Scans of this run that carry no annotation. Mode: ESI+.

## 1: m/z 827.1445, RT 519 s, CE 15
477.171 = 45
549.284 = 48
581.845 = 60
593.979 = 54
701.205 = 51
717.324 = 50
730.577 = 60
742.702 = 55
747.347 = 57
752.329 = 45
752.732 = 52
761.096 = 48
761.247 = 79
783.722 = 49
788.707 = 67
789.182 = 48
792.237 = 60
792.776 = 79
793.085 = 63
793.601 = 47
794.253 = 78
796.879 = 53
798.351 = 50
804.880 = 54
805.623 = 50
805.734 = 49
808.769 = 75
812.086 = 57
821.028 = 49
822.544 = 100
825.379 = 83
827.153 = 88

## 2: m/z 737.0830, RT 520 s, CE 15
115.088 = 12
129.104 = 25
141.102 = 9
145.148 = 7
159.078 = 6
169.097 = 8
195.114 = 6
198.123 = 8
213.092 = 9
225.098 = 7
226.120 = 20
268.169 = 9
395.230 = 7
557.264 = 7
562.326 = 7
615.362 = 6
633.911 = 7
646.367 = 6
647.288 = 7
658.313 = 7
679.307 = 8
680.298 = 8
686.319 = 9
694.904 = 22
695.396 = 18
695.412 = 15
705.977 = 7
712.340 = 10
719.460 = 6
727.358 = 7
728.032 = 8
728.394 = 8
733.161 = 7
735.236 = 9
735.377 = 8
737.079 = 100

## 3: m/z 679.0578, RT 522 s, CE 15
110.072 = 72
120.082 = 83
129.101 = 100
136.076 = 40
173.127 = 41
183.147 = 77
195.113 = 49
196.114 = 38
224.103 = 40
266.148 = 52
281.088 = 38
282.102 = 48
327.131 = 58
451.510 = 51
481.235 = 51
552.293 = 36
555.612 = 36
568.754 = 36
590.439 = 50
595.902 = 42
597.869 = 71
606.242 = 43
628.948 = 37
632.745 = 37
647.056 = 47
647.765 = 40
649.862 = 61
650.525 = 78
652.980 = 56
657.527 = 48
657.644 = 36
660.796 = 44
669.678 = 38
670.038 = 56
673.711 = 55
679.061 = 43

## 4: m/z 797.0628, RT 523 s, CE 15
129.104 = 99
162.103 = 65
272.061 = 80
395.696 = 69
423.248 = 61
472.230 = 55
472.916 = 56
636.957 = 76
672.790 = 62
679.135 = 52
684.884 = 70
693.872 = 63
724.311 = 100
726.836 = 63
730.323 = 52
732.152 = 58
733.347 = 62
734.835 = 54
742.343 = 55
743.827 = 55
744.332 = 57
745.356 = 66
754.934 = 58
757.029 = 56
767.407 = 94
771.372 = 57
772.938 = 54
777.659 = 54
780.351 = 56
781.971 = 74
785.333 = 64
790.334 = 58
792.420 = 61
793.234 = 52
795.379 = 52

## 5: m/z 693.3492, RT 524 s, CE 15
110.071 = 50
129.102 = 100
130.087 = 51
130.106 = 50
155.084 = 39
177.000 = 35
183.149 = 59
213.121 = 42
222.093 = 38
226.121 = 47
257.131 = 37
286.163 = 36
294.181 = 41
330.407 = 34
355.155 = 38
455.192 = 36
484.234 = 40
508.159 = 38
528.730 = 39
590.341 = 34
629.348 = 38
647.275 = 36
649.280 = 46
650.298 = 40
653.125 = 58
660.666 = 34
660.814 = 54
660.859 = 43
663.384 = 41
664.955 = 33
670.281 = 37
671.321 = 35
681.373 = 41
682.357 = 58
684.286 = 38
685.380 = 41

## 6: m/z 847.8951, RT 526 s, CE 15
129.104 = 14
136.077 = 11
169.096 = 7
181.098 = 11
226.117 = 11
331.140 = 7
545.310 = 7
627.295 = 8
657.054 = 10
733.734 = 8
762.301 = 8
768.668 = 7
775.235 = 10
794.983 = 18
797.406 = 10
812.091 = 7
815.545 = 12
824.777 = 7
835.851 = 7
835.867 = 7
838.893 = 10
839.388 = 11
840.257 = 16
840.379 = 7
843.880 = 10
844.287 = 8
844.655 = 13
844.719 = 7
846.100 = 20
847.898 = 100

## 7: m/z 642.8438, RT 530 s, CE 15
107.051 = 49
110.072 = 41
120.080 = 74
129.101 = 89
137.109 = 41
140.072 = 42
168.112 = 53
195.077 = 42
215.137 = 49
243.132 = 45
250.116 = 46
404.711 = 49
454.270 = 52
461.262 = 63
461.936 = 49
481.751 = 45
486.254 = 54
512.298 = 50
533.277 = 49
539.752 = 46
557.968 = 46
560.258 = 45
571.029 = 55
573.193 = 41
576.871 = 60
583.241 = 43
618.801 = 46
622.016 = 53
622.970 = 55
625.788 = 100
628.108 = 66
633.306 = 44
633.769 = 45
633.801 = 41
638.990 = 43
642.839 = 57

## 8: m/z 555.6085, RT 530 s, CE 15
102.057 = 37
110.071 = 100
120.080 = 60
130.107 = 38
131.044 = 39
136.078 = 73
143.081 = 47
150.068 = 33
177.066 = 29
181.058 = 38
185.094 = 31
195.077 = 54
199.077 = 30
202.125 = 30
207.128 = 33
216.099 = 30
221.099 = 30
227.098 = 37
256.035 = 40
331.156 = 64
347.225 = 36
355.075 = 30
391.667 = 41
407.922 = 29
434.867 = 47
442.255 = 38
444.301 = 33
461.520 = 32
466.757 = 31
479.237 = 36
491.357 = 37
503.963 = 52
510.774 = 35
513.247 = 48
541.109 = 52
544.273 = 56

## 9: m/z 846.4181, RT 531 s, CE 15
110.071 = 50
129.103 = 51
310.154 = 33
731.286 = 36
735.804 = 27
760.557 = 40
760.777 = 31
765.652 = 29
767.601 = 33
778.965 = 29
780.345 = 28
782.737 = 33
783.254 = 29
783.566 = 31
790.402 = 27
794.616 = 34
803.352 = 39
816.993 = 36
817.876 = 27
824.030 = 34
832.378 = 38
834.307 = 34
835.762 = 42
838.015 = 32
841.693 = 28
842.456 = 33
842.614 = 65
842.757 = 53
842.840 = 36
843.396 = 41
843.747 = 29
843.879 = 30
844.094 = 27
846.412 = 100

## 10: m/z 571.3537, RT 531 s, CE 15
125.844 = 36
133.059 = 39
139.085 = 34
153.102 = 40
184.072 = 37
195.149 = 38
225.173 = 55
247.080 = 53
259.151 = 34
260.113 = 48
296.085 = 36
315.185 = 34
388.094 = 37
413.222 = 49
414.944 = 39
431.759 = 47
439.105 = 37
460.309 = 36
476.268 = 34
490.166 = 41
508.945 = 62
509.766 = 72
515.281 = 50
525.275 = 50
536.294 = 53
540.192 = 38
546.846 = 39
555.829 = 60
556.036 = 61
556.541 = 65
564.251 = 34
565.917 = 41
566.250 = 36
566.577 = 36
567.301 = 35
571.351 = 100

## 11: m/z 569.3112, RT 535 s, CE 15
129.103 = 1
197.091 = 1
268.128 = 1
569.311 = 100

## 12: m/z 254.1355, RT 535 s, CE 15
131.034 = 2
133.081 = 3
133.913 = 4
136.905 = 2
136.970 = 2
136.975 = 5
139.861 = 3
140.065 = 6
140.920 = 6
143.076 = 2
148.064 = 5
148.077 = 4
159.055 = 3
159.067 = 5
171.853 = 6
174.088 = 4
174.993 = 3
177.035 = 3
178.880 = 3
179.012 = 4
179.102 = 17
180.105 = 4
180.922 = 9
185.096 = 3
194.147 = 8
194.189 = 3
196.938 = 14
198.930 = 5
203.104 = 4
204.998 = 3
206.187 = 3
207.156 = 3
214.950 = 5
236.156 = 3
237.049 = 3
254.134 = 100

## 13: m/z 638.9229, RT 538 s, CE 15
115.086 = 38
126.057 = 30
129.101 = 65
136.076 = 68
167.117 = 32
195.153 = 32
293.184 = 43
339.990 = 44
396.232 = 32
409.694 = 39
503.986 = 63
510.227 = 38
531.457 = 33
554.684 = 37
560.271 = 30
569.014 = 33
569.302 = 34
574.079 = 35
575.084 = 100
580.284 = 55
583.295 = 30
597.298 = 30
604.213 = 41
610.837 = 39
613.176 = 37
615.537 = 31
616.034 = 46
616.783 = 31
621.310 = 59
621.503 = 31
622.712 = 58
625.536 = 32
628.332 = 54
628.793 = 37
632.329 = 35
632.632 = 34

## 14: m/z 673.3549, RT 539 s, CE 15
110.073 = 28
127.052 = 24
127.087 = 39
129.064 = 25
129.103 = 100
171.075 = 26
226.156 = 32
229.103 = 25
237.140 = 26
252.134 = 38
254.076 = 24
261.095 = 24
368.156 = 25
397.210 = 24
398.693 = 26
472.227 = 23
474.757 = 30
513.270 = 24
513.332 = 29
546.287 = 26
567.281 = 26
568.050 = 81
568.280 = 24
605.692 = 36
624.984 = 41
626.882 = 24
635.893 = 32
643.293 = 30
651.993 = 45
654.094 = 24
664.235 = 26
664.672 = 31
665.734 = 28
665.882 = 27
666.211 = 34
666.917 = 37

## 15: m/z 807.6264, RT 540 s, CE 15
129.103 = 17
130.107 = 11
185.097 = 13
274.300 = 11
443.242 = 11
461.080 = 17
484.247 = 15
488.752 = 13
603.927 = 13
625.645 = 10
638.995 = 16
648.651 = 10
681.694 = 12
731.960 = 10
734.542 = 11
735.371 = 11
751.374 = 11
757.380 = 32
757.723 = 20
765.620 = 10
771.280 = 11
788.315 = 10
788.575 = 12
793.366 = 10
796.299 = 12
796.618 = 21
797.452 = 14
802.181 = 11
802.836 = 16
804.380 = 12
804.410 = 11
804.426 = 13
805.147 = 17
807.626 = 100

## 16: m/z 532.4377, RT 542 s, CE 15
104.052 = 43
104.964 = 75
126.054 = 78
127.083 = 42
127.088 = 59
136.076 = 68
139.086 = 38
160.036 = 40
169.097 = 43
171.109 = 43
176.084 = 38
183.153 = 100
186.088 = 40
192.112 = 39
202.938 = 38
241.089 = 53
265.026 = 59
283.841 = 49
290.159 = 56
318.179 = 57
356.100 = 50
388.900 = 46
390.202 = 41
402.085 = 48
407.801 = 38
408.424 = 41
446.740 = 43
448.050 = 47
474.930 = 41
497.714 = 40
506.768 = 50
509.604 = 38
515.240 = 61
516.251 = 40
524.298 = 40
528.218 = 44

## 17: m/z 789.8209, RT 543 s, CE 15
129.102 = 91
160.119 = 39
183.113 = 45
383.227 = 37
424.225 = 39
505.225 = 42
526.726 = 37
651.328 = 59
675.861 = 43
680.538 = 44
710.429 = 34
722.130 = 50
728.886 = 41
736.896 = 42
745.686 = 45
746.142 = 34
748.362 = 38
750.081 = 42
750.646 = 45
752.095 = 54
770.389 = 43
772.353 = 45
773.760 = 34
774.310 = 39
774.380 = 34
775.218 = 39
776.400 = 53
778.642 = 38
781.048 = 45
781.078 = 52
781.153 = 39
782.401 = 100
782.744 = 36
782.902 = 64
783.065 = 65

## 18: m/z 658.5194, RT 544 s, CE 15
120.082 = 100
129.103 = 36
136.078 = 63
153.102 = 33
185.093 = 32
195.079 = 42
199.111 = 28
237.135 = 29
254.165 = 42
296.145 = 27
334.106 = 29
401.175 = 33
425.260 = 37
481.509 = 78
539.340 = 38
547.279 = 30
547.612 = 41
559.807 = 55
570.266 = 30
577.530 = 30
582.278 = 29
586.562 = 29
595.518 = 29
598.974 = 31
600.082 = 38
602.536 = 28
602.838 = 29
604.274 = 29
606.257 = 30
613.335 = 32
616.270 = 27
635.326 = 30
643.884 = 46
650.649 = 42
653.940 = 35
655.922 = 29

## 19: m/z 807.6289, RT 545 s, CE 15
155.080 = 51
218.161 = 56
310.176 = 42
342.128 = 41
461.083 = 100
462.085 = 55
569.207 = 42
573.785 = 51
640.622 = 42
644.187 = 40
670.972 = 51
683.397 = 39
699.860 = 50
705.831 = 46
708.301 = 80
716.056 = 43
716.956 = 39
725.335 = 39
733.981 = 55
745.157 = 40
747.702 = 47
772.586 = 56
779.362 = 42
781.377 = 43
784.742 = 51
790.041 = 49
795.422 = 52
798.412 = 46
801.686 = 49
801.996 = 40
807.639 = 85

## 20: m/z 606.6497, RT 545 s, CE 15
110.071 = 100
120.080 = 48
129.102 = 85
136.077 = 41
137.033 = 29
138.091 = 33
145.059 = 29
159.094 = 38
168.103 = 31
176.054 = 32
180.101 = 39
183.149 = 41
213.090 = 33
223.128 = 42
240.131 = 40
250.010 = 53
251.145 = 30
266.248 = 34
279.164 = 34
280.129 = 29
336.155 = 32
339.186 = 33
418.215 = 39
454.240 = 31
457.736 = 35
488.153 = 29
495.767 = 40
519.182 = 31
520.257 = 46
544.062 = 31
554.558 = 55
570.294 = 30
577.313 = 39
592.328 = 66
594.788 = 33
606.642 = 38

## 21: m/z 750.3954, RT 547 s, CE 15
110.072 = 41
129.102 = 100
139.087 = 29
141.066 = 33
153.103 = 45
169.135 = 29
199.178 = 36
213.085 = 30
227.175 = 42
229.099 = 41
243.107 = 33
355.200 = 28
399.201 = 35
568.298 = 79
630.605 = 33
637.333 = 43
655.356 = 48
668.332 = 28
670.067 = 39
676.419 = 29
683.662 = 28
684.861 = 37
688.846 = 47
692.364 = 77
692.600 = 53
692.850 = 71
693.113 = 53
693.363 = 32
725.376 = 30
735.908 = 31
741.671 = 52
743.356 = 31
745.698 = 52
746.028 = 28
746.116 = 28
748.667 = 31

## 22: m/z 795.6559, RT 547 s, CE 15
115.087 = 17
535.285 = 17
550.253 = 19
563.740 = 17
668.564 = 24
685.380 = 19
689.710 = 19
695.355 = 24
698.366 = 22
704.821 = 16
715.962 = 15
739.761 = 29
748.354 = 16
748.782 = 17
748.830 = 17
749.674 = 35
750.419 = 18
751.860 = 16
753.137 = 23
756.730 = 15
767.910 = 17
770.141 = 17
772.371 = 17
773.368 = 27
776.811 = 18
781.352 = 27
781.406 = 24
781.872 = 18
783.333 = 19
787.572 = 18
788.387 = 33
791.164 = 17
791.650 = 22
793.384 = 24
795.647 = 77
795.664 = 100

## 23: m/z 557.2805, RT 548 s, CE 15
110.073 = 72
115.087 = 73
120.079 = 100
129.103 = 39
136.065 = 63
136.074 = 42
139.084 = 44
141.103 = 44
183.113 = 59
187.047 = 40
197.091 = 43
200.095 = 66
240.142 = 43
247.136 = 48
295.113 = 59
386.719 = 59
389.173 = 75
389.219 = 61
407.809 = 43
408.117 = 47
418.754 = 42
419.144 = 60
419.677 = 65
420.195 = 42
425.446 = 51
443.522 = 46
451.252 = 42
455.290 = 52
455.319 = 48
467.166 = 40
476.230 = 76
481.041 = 48
520.255 = 61
522.956 = 85
533.634 = 48
538.519 = 42

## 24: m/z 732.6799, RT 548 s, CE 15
129.101 = 81
155.080 = 35
157.097 = 45
203.103 = 37
452.695 = 37
482.192 = 46
562.292 = 36
674.013 = 55
683.130 = 37
683.653 = 43
686.012 = 42
688.763 = 37
696.943 = 37
702.337 = 49
708.393 = 36
710.818 = 37
711.352 = 35
711.636 = 36
711.837 = 39
715.368 = 73
718.787 = 37
723.823 = 45
726.394 = 50
727.355 = 64
730.751 = 100

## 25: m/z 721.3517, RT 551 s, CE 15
110.071 = 30
115.088 = 21
129.102 = 26
136.077 = 25
153.049 = 14
183.079 = 13
199.106 = 20
201.085 = 20
254.153 = 15
445.197 = 14
460.934 = 13
504.804 = 13
526.781 = 14
584.916 = 16
605.663 = 20
645.859 = 14
650.482 = 29
654.328 = 13
665.833 = 13
675.585 = 16
684.335 = 14
688.353 = 13
688.824 = 14
690.488 = 16
695.332 = 14
695.512 = 20
700.506 = 18
705.062 = 16
706.381 = 18
707.972 = 14
710.375 = 13
718.349 = 20
721.343 = 31
721.361 = 100

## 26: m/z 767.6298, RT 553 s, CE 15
110.071 = 76
199.072 = 55
226.156 = 60
343.166 = 81
367.159 = 48
509.418 = 47
550.308 = 45
574.084 = 76
589.308 = 84
608.311 = 44
641.335 = 58
646.136 = 59
651.911 = 47
654.922 = 45
684.241 = 57
688.303 = 62
689.353 = 46
689.615 = 71
690.088 = 46
697.257 = 60
712.080 = 50
717.836 = 54
722.216 = 47
723.807 = 58
725.182 = 60
725.758 = 100
727.647 = 48
734.412 = 55
739.251 = 50
743.369 = 62
746.566 = 60
749.642 = 57
751.815 = 62
752.679 = 46
752.747 = 47
763.375 = 73

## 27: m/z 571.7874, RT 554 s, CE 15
109.101 = 35
110.071 = 89
129.103 = 33
130.050 = 57
136.074 = 56
139.982 = 45
140.081 = 33
141.098 = 37
159.092 = 50
177.142 = 35
185.051 = 37
199.107 = 40
231.043 = 36
235.115 = 38
280.075 = 43
320.127 = 35
331.141 = 36
378.247 = 44
394.225 = 36
426.740 = 36
429.210 = 34
448.714 = 78
463.721 = 33
464.296 = 45
466.786 = 37
474.223 = 39
486.258 = 40
507.929 = 68
514.129 = 34
531.311 = 56
539.284 = 100
539.607 = 49
541.307 = 37
551.787 = 38
568.973 = 42
570.259 = 45

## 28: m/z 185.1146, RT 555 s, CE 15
109.035 = 53
110.962 = 98
111.058 = 51
114.143 = 39
114.953 = 41
117.985 = 33
120.151 = 92
122.947 = 35
122.972 = 61
123.102 = 55
127.031 = 33
128.972 = 41
130.980 = 39
131.936 = 29
136.052 = 35
136.973 = 75
138.951 = 39
138.988 = 96
139.889 = 33
139.991 = 35
142.084 = 92
146.011 = 57
146.854 = 33
148.952 = 71
151.989 = 78
152.111 = 33
154.981 = 94
155.087 = 51
160.200 = 33
164.157 = 63
166.063 = 100
167.001 = 65
171.078 = 37
172.938 = 55
178.790 = 63
185.115 = 90

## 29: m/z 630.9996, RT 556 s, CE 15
110.072 = 79
112.076 = 38
112.086 = 44
120.081 = 100
129.101 = 69
129.106 = 39
169.134 = 44
173.132 = 37
226.118 = 82
228.997 = 37
258.105 = 41
267.146 = 37
279.025 = 43
358.093 = 46
372.701 = 38
377.224 = 38
392.195 = 43
448.237 = 43
526.332 = 49
545.666 = 41
567.626 = 47
573.210 = 40
579.788 = 38
588.661 = 48
590.529 = 63
594.845 = 50
604.108 = 38
604.626 = 41
609.692 = 60
612.144 = 39
615.648 = 43
616.898 = 45
619.247 = 38
622.480 = 56
628.086 = 42
629.304 = 38

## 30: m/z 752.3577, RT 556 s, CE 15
110.072 = 46
113.073 = 24
120.082 = 29
127.089 = 34
152.071 = 16
167.081 = 16
195.113 = 17
445.189 = 17
493.229 = 17
584.305 = 18
627.155 = 17
641.660 = 21
655.168 = 22
658.276 = 32
668.295 = 20
676.333 = 18
679.362 = 18
679.828 = 32
685.250 = 19
692.857 = 16
693.354 = 22
697.326 = 20
702.322 = 19
714.838 = 17
719.833 = 22
724.331 = 42
724.345 = 23
724.672 = 18
734.612 = 18
740.118 = 17
740.299 = 17
746.372 = 19
746.935 = 20
747.601 = 20
748.020 = 25
752.359 = 100

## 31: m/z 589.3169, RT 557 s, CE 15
110.072 = 41
115.086 = 50
120.081 = 100
121.085 = 30
129.100 = 50
133.086 = 39
165.099 = 21
169.095 = 27
185.092 = 16
185.169 = 17
205.155 = 15
235.119 = 16
246.134 = 17
270.147 = 16
276.138 = 15
278.148 = 18
302.152 = 21
329.164 = 17
419.243 = 17
423.968 = 25
427.896 = 27
443.245 = 16
448.260 = 21
451.758 = 18
490.171 = 17
490.663 = 18
493.231 = 21
514.753 = 22
524.016 = 18
527.792 = 19
536.859 = 26
545.565 = 17
549.613 = 16
578.180 = 17
581.327 = 20
583.822 = 16

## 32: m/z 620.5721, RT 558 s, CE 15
103.056 = 11
104.053 = 21
110.073 = 35
120.082 = 100
121.084 = 12
129.102 = 40
157.059 = 11
159.094 = 13
169.134 = 11
210.087 = 12
212.137 = 12
231.146 = 14
279.096 = 12
282.183 = 14
294.180 = 12
351.136 = 11
355.773 = 12
366.177 = 11
373.267 = 12
410.199 = 11
465.262 = 12
469.770 = 11
495.817 = 13
505.752 = 16
518.586 = 13
524.287 = 19
526.497 = 11
527.627 = 14
575.174 = 14
592.242 = 14
596.138 = 17
597.761 = 11
598.677 = 15
609.623 = 12
616.012 = 19
616.566 = 12

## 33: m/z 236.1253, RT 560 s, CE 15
107.089 = 2
109.099 = 1
114.952 = 1
121.894 = 1
125.963 = 2
126.952 = 2
128.997 = 1
132.904 = 9
133.905 = 1
133.913 = 5
134.010 = 1
138.890 = 1
145.052 = 4
149.905 = 3
150.913 = 2
150.964 = 1
151.922 = 1
162.091 = 2
165.071 = 2
166.114 = 1
167.088 = 1
178.994 = 1
191.103 = 2
192.976 = 3
193.973 = 1
195.077 = 1
195.906 = 2
195.960 = 2
197.078 = 2
204.833 = 1
205.869 = 1
219.094 = 1
219.103 = 2
221.112 = 2
225.017 = 1
236.125 = 100

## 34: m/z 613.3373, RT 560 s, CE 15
120.081 = 1
129.103 = 1
613.337 = 100

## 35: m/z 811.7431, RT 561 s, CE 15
110.072 = 28
199.107 = 15
258.141 = 17
366.654 = 20
647.937 = 17
680.354 = 26
696.453 = 17
696.999 = 16
708.383 = 18
709.267 = 20
715.386 = 31
721.361 = 23
744.003 = 24
747.867 = 21
751.263 = 17
757.057 = 21
761.847 = 23
762.370 = 17
765.331 = 17
768.051 = 17
770.897 = 25
775.554 = 28
782.126 = 18
784.377 = 16
784.836 = 16
790.035 = 20
791.603 = 18
799.388 = 29
800.541 = 24
800.678 = 29
801.425 = 20
801.634 = 29
802.648 = 19
806.396 = 24
808.382 = 26
811.741 = 100

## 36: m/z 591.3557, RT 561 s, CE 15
102.053 = 52
110.072 = 88
120.079 = 61
130.050 = 58
133.088 = 53
136.076 = 99
155.119 = 46
171.076 = 48
200.140 = 65
205.097 = 49
209.095 = 100
217.130 = 47
275.162 = 61
306.074 = 76
386.198 = 46
401.236 = 52
444.241 = 49
479.227 = 87
481.893 = 54
482.752 = 47
488.242 = 86
507.938 = 53
513.979 = 46
522.961 = 66
523.645 = 80
529.615 = 53
534.752 = 47
542.581 = 67
543.627 = 53
544.786 = 90
562.568 = 48
563.475 = 55
582.562 = 60
588.022 = 75
589.258 = 66
589.567 = 65

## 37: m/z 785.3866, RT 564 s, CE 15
110.072 = 63
115.086 = 48
129.102 = 55
136.061 = 90
183.152 = 76
201.125 = 54
325.654 = 57
350.002 = 64
534.294 = 54
655.295 = 55
661.344 = 74
673.304 = 52
694.528 = 71
694.696 = 50
719.379 = 48
719.777 = 52
741.034 = 50
741.840 = 72
747.217 = 46
752.368 = 57
752.660 = 56
754.040 = 50
757.235 = 48
764.299 = 52
765.635 = 52
769.156 = 100
769.531 = 68
771.666 = 65
774.586 = 49
780.967 = 60

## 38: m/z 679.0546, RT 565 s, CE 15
110.071 = 98
116.072 = 40
120.080 = 100
129.103 = 49
168.081 = 30
169.098 = 34
228.098 = 29
235.104 = 32
236.108 = 32
293.118 = 31
375.732 = 33
432.248 = 29
441.240 = 30
478.014 = 32
500.781 = 37
503.277 = 30
529.278 = 29
553.883 = 36
576.079 = 38
580.774 = 29
591.312 = 32
596.281 = 38
597.969 = 76
618.036 = 56
638.295 = 33
644.307 = 36
648.819 = 31
648.978 = 51
652.892 = 43
654.711 = 34
655.302 = 31
657.828 = 31
664.303 = 32
670.795 = 54
671.337 = 33
674.553 = 29

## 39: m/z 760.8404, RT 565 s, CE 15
110.070 = 22
120.081 = 54
129.102 = 22
136.075 = 22
212.104 = 22
325.187 = 24
447.732 = 23
459.232 = 28
464.666 = 19
486.229 = 24
558.821 = 21
601.046 = 19
640.354 = 26
657.101 = 19
661.323 = 30
663.009 = 22
666.565 = 43
690.857 = 28
697.714 = 22
698.701 = 24
699.388 = 31
705.756 = 29
722.047 = 24
722.430 = 21
725.552 = 22
731.384 = 34
734.752 = 21
735.529 = 20
738.002 = 23
746.859 = 26
747.623 = 22
748.599 = 22
751.352 = 32
757.225 = 21
757.385 = 25
760.844 = 100

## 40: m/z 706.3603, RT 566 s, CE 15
129.068 = 47
129.104 = 64
136.076 = 66
159.113 = 44
165.068 = 59
183.153 = 49
194.132 = 56
442.711 = 47
517.944 = 59
580.802 = 45
598.979 = 47
640.927 = 61
647.171 = 45
649.841 = 56
650.341 = 89
650.691 = 76
651.010 = 57
651.714 = 71
652.322 = 54
663.672 = 48
663.931 = 49
664.319 = 49
667.011 = 46
669.847 = 59
669.865 = 52
670.851 = 99
673.343 = 57
679.554 = 49
683.101 = 47
683.316 = 65
688.187 = 100
693.382 = 48
694.696 = 50
698.993 = 47
699.997 = 55
706.365 = 50

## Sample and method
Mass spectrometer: Waters SYNAPT G2-S
